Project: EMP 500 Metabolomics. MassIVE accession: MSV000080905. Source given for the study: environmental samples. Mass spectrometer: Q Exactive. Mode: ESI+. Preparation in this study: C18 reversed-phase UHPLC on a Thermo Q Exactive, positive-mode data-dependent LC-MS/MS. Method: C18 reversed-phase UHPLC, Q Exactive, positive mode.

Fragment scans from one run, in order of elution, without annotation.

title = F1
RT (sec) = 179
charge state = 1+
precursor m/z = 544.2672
87.0441/0.07
89.0597/0.07
94.0652/0.07
130.1568/0.05
200.0916/0.11
229.2302/0.06
243.8362/0.07
263.9674/0.05
464.2816/0.09
544.2665/1.00

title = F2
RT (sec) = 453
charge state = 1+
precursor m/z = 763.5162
59.0608/0.39
60.0448/0.11
101.0709/1.00
